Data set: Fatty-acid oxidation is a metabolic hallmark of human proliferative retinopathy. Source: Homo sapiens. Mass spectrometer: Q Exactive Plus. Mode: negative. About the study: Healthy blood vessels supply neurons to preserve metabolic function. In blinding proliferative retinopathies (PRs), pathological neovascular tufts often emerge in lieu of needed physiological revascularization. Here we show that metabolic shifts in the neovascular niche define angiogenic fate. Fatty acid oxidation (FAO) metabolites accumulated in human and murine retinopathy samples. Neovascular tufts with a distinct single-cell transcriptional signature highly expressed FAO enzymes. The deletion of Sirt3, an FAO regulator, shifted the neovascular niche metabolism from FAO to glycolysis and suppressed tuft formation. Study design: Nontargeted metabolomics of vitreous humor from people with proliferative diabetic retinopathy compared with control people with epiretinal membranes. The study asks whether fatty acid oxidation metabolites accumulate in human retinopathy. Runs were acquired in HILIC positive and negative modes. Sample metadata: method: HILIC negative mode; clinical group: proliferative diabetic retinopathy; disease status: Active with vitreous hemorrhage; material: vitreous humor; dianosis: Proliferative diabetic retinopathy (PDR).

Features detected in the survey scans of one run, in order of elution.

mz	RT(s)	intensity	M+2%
392.992	236	5.2e5	-
444.985	236	3.7e5	-
395.055	236	3.6e5	-
277.005	236	2.6e5	-
329.017	236	1.8e5	-
198.976	236	6.9e5	-
269.088	236	5.3e5	-
231.049	236	3.2e5	-
423.003	236	2.8e5	-
393.090	236	2.6e5	-
256.934	236	2.1e5	-
226.924	236	2.0e5	-
332.971	236	2.0e5	-
370.945	236	1.8e5	-
365.045	236	7.5e5	-
341.000	236	4.6e5	-
247.014	236	4.1e5	-
338.938	236	3.3e5	-
340.935	236	2.1e5	-
394.990	236	2.0e5	-
173.032	237	6.6e5	-
228.986	237	4.3e5	-
286.945	237	3.1e5	-
212.065	237	2.9e5	-
368.948	237	2.3e5	-
374.914	237	1.9e5	-
144.067	237	5.6e5	-
318.952	237	3.7e5	-
260.994	237	3.2e5	-
398.959	237	2.1e5	-
270.975	237	4.9e5	-
288.986	237	3.5e5	-
177.023	237	3.5e5	-
434.870	237	2.2e5	-
197.808	237	9.7e5	-
468.327	237	9.6e5	-
199.805	237	5.5e5	-
316.956	237	5.4e5	-
74.025	237	5.2e5	-
136.892	237	4.4e5	-
